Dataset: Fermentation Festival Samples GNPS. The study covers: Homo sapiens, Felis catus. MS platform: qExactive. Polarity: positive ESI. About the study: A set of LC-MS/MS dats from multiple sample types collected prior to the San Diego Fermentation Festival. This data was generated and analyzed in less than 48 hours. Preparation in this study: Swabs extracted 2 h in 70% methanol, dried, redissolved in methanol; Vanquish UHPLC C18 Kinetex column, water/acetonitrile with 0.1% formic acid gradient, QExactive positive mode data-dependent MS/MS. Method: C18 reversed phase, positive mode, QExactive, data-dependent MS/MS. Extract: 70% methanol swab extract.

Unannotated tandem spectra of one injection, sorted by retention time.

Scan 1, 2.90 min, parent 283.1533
**DOMINANT** 223.133 265.143 283.152
**MAJOR** 101.060 107.049 108.053 163.112 181.122 205.122 247.133
**MINOR** 107.086 111.044 111.081 119.086 121.029 121.101 127.112 133.065 134.068 135.117 137.096 145.101 147.080 165.091 183.102 187.112 191.106 227.127

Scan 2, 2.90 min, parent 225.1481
**DOMINANT** 207.138
**MAJOR** 105.034 111.081 133.101 139.075 149.096 161.096 165.127 189.127 225.148
**MINOR** 105.070 107.086 109.029 109.065 109.101 119.086 121.065 121.101 123.080 125.060 125.096 137.096 147.117 151.112 161.132 165.091 179.106 179.143

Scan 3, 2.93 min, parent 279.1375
**DOMINANT** 225.091 279.136
**MAJOR** 211.075 237.091
**MINOR** 107.051 131.049 132.057 135.080 149.023 199.075
**TRACE** 103.056 105.072 115.056 116.062 117.070 123.044 129.070 131.086 133.065 143.086 145.065 159.080 171.080 185.096 219.081 223.075 251.105 261.127

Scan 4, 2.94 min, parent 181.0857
**DOMINANT** 105.034
**MAJOR** 123.044
**TRACE** 107.086 121.065 121.101 135.080 135.117 163.075 163.112 171.065 181.085

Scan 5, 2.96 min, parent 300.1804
**DOMINANT** 265.143
**MAJOR** 183.102 223.133 247.133
**MINOR** 101.060 107.049 108.053 137.096 165.091 205.122 283.154
**TRACE** 109.065 123.081 127.075 127.112 129.055 149.096 155.106 163.111 167.106 187.111 189.091 196.105 201.127 207.101 219.138 229.122 264.166

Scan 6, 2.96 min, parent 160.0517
**DOMINANT** 113.964
**MINOR** 105.034 131.974 133.017 141.959
**TRACE** 107.050 116.031 116.992 120.027 132.089 137.054 150.030 160.052

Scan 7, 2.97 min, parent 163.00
**DOMINANT** 139.982
**MINOR** 105.034 116.966
**TRACE** 131.049

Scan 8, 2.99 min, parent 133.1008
**DOMINANT** 105.070 133.101
**TRACE** 103.055 115.054 131.085

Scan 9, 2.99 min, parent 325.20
**DOMINANT** 325.198
**MAJOR** 181.049
**MINOR** 107.086 109.065 111.081 119.086 121.065 121.101 123.080 125.060 125.096 133.101 135.080 137.096 145.101 149.096 151.075 153.091 161.096 163.112 165.091 179.106 205.122 209.116 223.132 289.179 307.189
**TRACE** 109.101

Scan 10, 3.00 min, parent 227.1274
**DOMINANT** 111.044 121.028 163.111 181.122
**MAJOR** 121.101 135.117 145.101 153.127 191.106 227.127
**MINOR** 107.086 109.101 111.081 119.086 123.080 131.086 149.096 151.112 165.054 173.096 209.117
**TRACE** 107.049 125.096 127.075 133.101 147.117 167.070 209.153

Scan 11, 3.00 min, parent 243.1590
**DOMINANT** 123.117
**MAJOR** 133.101 187.133
**MINOR** 107.086 109.101 111.081 139.075 151.112 165.127 207.138 225.148 243.158
**TRACE** 101.060 105.070 109.065 119.085 121.101 123.081 127.075 137.132 139.111 141.127 161.096 161.132 169.122 179.106 179.143 189.127

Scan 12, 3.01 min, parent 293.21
**DOMINANT** 107.086 119.086 123.081 125.096 127.112 133.101 135.080 135.117 147.117 149.096 153.091
**MAJOR** 105.070 109.065 109.101 111.081 121.101 137.096 145.101 151.112 155.106 159.117 163.111 165.127 171.117 175.148 189.127 199.148 275.200

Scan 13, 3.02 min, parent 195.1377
**DOMINANT** 135.117 177.127
**MAJOR** 107.086 109.065 119.086 121.101 125.060 131.086 133.101 135.080 137.096 149.096 149.132 159.117 177.092 177.163 195.138
**MINOR** 105.070 107.049 109.102 113.096 117.070 121.065 123.081 135.044 153.091 163.039 167.107

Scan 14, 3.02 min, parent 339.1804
**DOMINANT** 339.177
**MINOR** 107.086 109.065 123.081 125.096 153.091 165.091 303.158 321.167
**TRACE** 111.081 119.086 125.060 127.075 127.112 133.101 135.081 137.096 141.091 149.096 151.075 163.112 167.107 177.091 179.106 195.101 257.154 285.149 303.194

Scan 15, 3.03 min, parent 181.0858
**DOMINANT** 105.034 123.044
**MINOR** 121.101 135.080 163.075 181.085
**TRACE** 107.086 111.081 121.065 123.080 135.117 139.982 145.101 163.111 171.065

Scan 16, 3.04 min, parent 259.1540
**DOMINANT** 139.112
**MAJOR** 121.101 203.128 259.153
**MINOR** 185.117
**TRACE** 101.060 107.049 107.086 109.102 111.117 119.086 125.096 131.086 145.101 149.096 155.106 156.110 157.122 167.107 215.127 241.073 241.142

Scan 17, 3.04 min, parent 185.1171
**DOMINANT** 121.101
**MAJOR** 139.112
**MINOR** 107.086 111.117
**TRACE** 101.060 105.070 109.101 111.081 115.112 119.086 123.081 125.060 125.096 131.086 149.096 153.055 154.062 157.101 157.122 167.071 167.107 167.143 185.116

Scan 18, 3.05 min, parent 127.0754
**DOMINANT** 109.101 127.075
**MAJOR** 109.065
**TRACE** 116.966

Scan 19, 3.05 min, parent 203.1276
**DOMINANT** 121.101 139.112
**MAJOR** 203.128
**MINOR** 111.117
**TRACE** 105.070 107.086 119.086 131.086 138.986 145.101 149.096 157.101 157.122 161.096 167.107 185.117 185.132

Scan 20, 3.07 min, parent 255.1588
**DOMINANT** 169.086
**MAJOR** 149.060
**MINOR** 123.081 141.091 209.153
**TRACE** 105.034 107.086 109.065 109.101 121.028 121.101 133.101 151.075 151.112 173.132 179.070 191.143 219.138 237.148 255.156

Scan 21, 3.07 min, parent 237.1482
**DOMINANT** 139.075 219.138 237.148
**MAJOR** 149.096 151.075
**MINOR** 105.070 107.086 109.065 119.086 121.065 121.101 123.081 125.060 127.112 133.101 135.080 137.059 145.101 152.047 159.080 159.117 161.096 173.132 177.091 177.127 191.143 201.127 219.104

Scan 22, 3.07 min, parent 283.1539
**DOMINANT** 107.049
**MAJOR** 135.117 149.023 163.112 227.127 265.142 283.151
**MINOR** 107.086 109.065 119.086 121.029 121.101 123.081 125.096 127.112 137.096 145.101 159.117 161.096 179.106 181.122 189.127 205.122 207.065 223.132 247.133 247.170 265.055

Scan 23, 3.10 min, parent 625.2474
**DOMINANT** 181.049
**MINOR** 265.143 607.310
**TRACE** 137.060 151.038 193.086 205.047 216.907 219.063 248.101 251.146 275.929 293.137 300.868 325.092 470.223

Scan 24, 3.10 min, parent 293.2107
**DOMINANT** 107.086 123.080 125.096 149.096
**MAJOR** 105.070 109.065 109.101 119.086 121.101 127.112 133.101 135.080 135.117 137.096 145.101 147.117 151.112 153.091 155.106 159.117 165.127 189.127 247.085 275.163 275.200
**MINOR** 101.060 163.112 177.127

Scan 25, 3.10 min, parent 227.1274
**DOMINANT** 163.112 227.128
**MAJOR** 135.117 145.101
**MINOR** 107.086 109.101 119.086 121.101 123.081 125.096 127.075 151.112 181.122 209.117
**TRACE** 105.070 107.049 111.080 121.065 133.101 135.080 149.132 153.091 167.070 167.107 173.132 191.106 191.143 209.153

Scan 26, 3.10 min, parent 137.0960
**DOMINANT** 137.096
**MAJOR** 109.101 119.086
**MINOR** 109.065
**TRACE** 107.086 117.070 119.049 122.036

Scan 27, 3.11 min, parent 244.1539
**DOMINANT** 155.107
**MINOR** 109.101 119.086 137.096 227.128
**TRACE** 101.060 107.086 113.060 134.104 163.112 174.136 198.149

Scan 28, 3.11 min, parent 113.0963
**DOMINANT** 113.096
**MAJOR** 113.060
**MINOR** 113.023
**TRACE** 113.035

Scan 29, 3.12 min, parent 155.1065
**DOMINANT** 109.101
**MAJOR** 137.096 155.106
**MINOR** 113.060 113.964 119.086 127.112
**TRACE** 101.060 107.086 109.065 111.081 113.096 131.974

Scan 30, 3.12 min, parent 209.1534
**DOMINANT** 107.086 133.101 139.112 153.091
**MAJOR** 109.101 111.081 119.086 121.065 121.101 123.117 135.117 145.101 149.060 149.132 151.112 163.111 173.132 177.054 209.153
**MINOR** 105.070 106.042 109.065 123.080 127.075 131.085 135.080 163.148 191.143
